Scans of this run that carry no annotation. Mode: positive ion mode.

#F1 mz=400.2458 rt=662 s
top [50-100%]: [88.1132 / 400.2488]
mid [5-20%]: [271.1434 / 383.3684]
low [0-5%]: [74.1021 / 102.1295 / 313.1711 / 358.1245 / 383.2627 / 383.2875]

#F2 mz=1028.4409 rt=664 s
top [50-100%]: [634.9335 / 635.9392 / 1028.4344]
mid [5-20%]: [761.0224]
low [0-5%]: [88.1134 / 225.1967 / 536.8400 / 633.9244 / 636.9390 / 636.9497 / 760.0143 / 762.0402 / 903.3435 / 903.3785]

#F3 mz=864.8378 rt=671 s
top [50-100%]: [565.5554 / 591.5704 / 864.8329]
mid [5-20%]: [563.5394 / 577.5197 / 593.5891 / 619.6035 / 847.8121]
low [0-5%]: [549.4840 / 579.5287 / 782.5773 / 829.8562 / 847.7504]

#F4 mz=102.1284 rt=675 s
top [50-100%]: [102.1288]
high [20-50%]: [58.0685 / 60.0477 / 60.0843]
mid [5-20%]: [74.0987]
low [0-5%]: [53.0055 / 57.0733 / 72.0831]

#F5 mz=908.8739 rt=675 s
top [50-100%]: [607.5663 / 635.5982]
high [20-50%]: [523.4713 / 551.5051 / 579.5314 / 663.6282]
low [0-5%]: [239.2414 / 495.4415 / 593.5518 / 606.5573 / 625.5291 / 626.5370 / 634.5900 / 649.6187 / 873.7458]

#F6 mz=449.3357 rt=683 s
top [50-100%]: [449.3406]
high [20-50%]: [59.0639]
low [0-5%]: [88.1133 / 102.1294 / 150.0310 / 306.2252 / 320.1620 / 329.0608 / 348.1889 / 362.1931 / 362.2210 / 365.1633 / 366.1525 / 366.2139 / 366.2740 / 389.1665 / 391.2456 / 414.3127]

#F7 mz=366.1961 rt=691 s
top [50-100%]: [88.1135 / 279.0929]
high [20-50%]: [366.1960]
mid [5-20%]: [201.0453]
low [0-5%]: [181.0608 / 223.1003 / 263.0173 / 282.9779 / 296.9094 / 306.1518 / 314.9254 / 324.1987 / 331.2498 / 331.9446 / 347.9384 / 348.9659 / 349.0005 / 349.2006]

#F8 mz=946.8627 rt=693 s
top [50-100%]: [946.8583]
high [20-50%]: [647.5729 / 649.5890]
mid [5-20%]: [369.3521 / 623.5702]
low [0-5%]: [257.2277 / 367.3413 / 561.4929 / 575.4976 / 579.5251 / 601.5215 / 651.6033 / 673.5770 / 673.6137 / 673.6580 / 886.7120 / 929.8018 / 929.8456]

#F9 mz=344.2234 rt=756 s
top [50-100%]: [327.0783]
high [20-50%]: [327.0084]
mid [5-20%]: [88.1129 / 98.9852 / 174.9921 / 215.0243 / 250.9994 / 327.2018 / 344.2273]
low [0-5%]: [89.0614 / 102.1280 / 133.0856 / 152.0627 / 153.0696 / 228.0919 / 229.0972 / 233.0344 / 251.0476]

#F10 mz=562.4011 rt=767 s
top [50-100%]: [562.3979]
high [20-50%]: [88.1132]
low [0-5%]: [102.1282 / 359.1635 / 414.2588 / 482.4048 / 502.1060 / 504.1955]

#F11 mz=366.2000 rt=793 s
top [50-100%]: [88.1134 / 279.0934]
high [20-50%]: [366.1989]
mid [5-20%]: [201.0457]
low [0-5%]: [84.0820 / 102.1283 / 223.1074 / 263.0134 / 265.1446 / 279.1818 / 282.1794 / 296.9164 / 305.9337 / 306.1927 / 314.9248 / 324.1968 / 331.2451 / 331.9585]

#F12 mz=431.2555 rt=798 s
top [50-100%]: [88.1134 / 378.9208]
high [20-50%]: [102.1280 / 326.9196 / 326.9402 / 371.1635 / 413.9493]
mid [5-20%]: [89.1164 / 103.1318 / 128.9540 / 326.9754 / 348.9760 / 348.9891 / 349.0646 / 370.9405 / 370.9677 / 387.0119 / 396.9260]

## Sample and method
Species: Homo sapiens
Method: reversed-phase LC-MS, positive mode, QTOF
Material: plasma
Treatment: peak exercise
Clinical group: healthy control
Data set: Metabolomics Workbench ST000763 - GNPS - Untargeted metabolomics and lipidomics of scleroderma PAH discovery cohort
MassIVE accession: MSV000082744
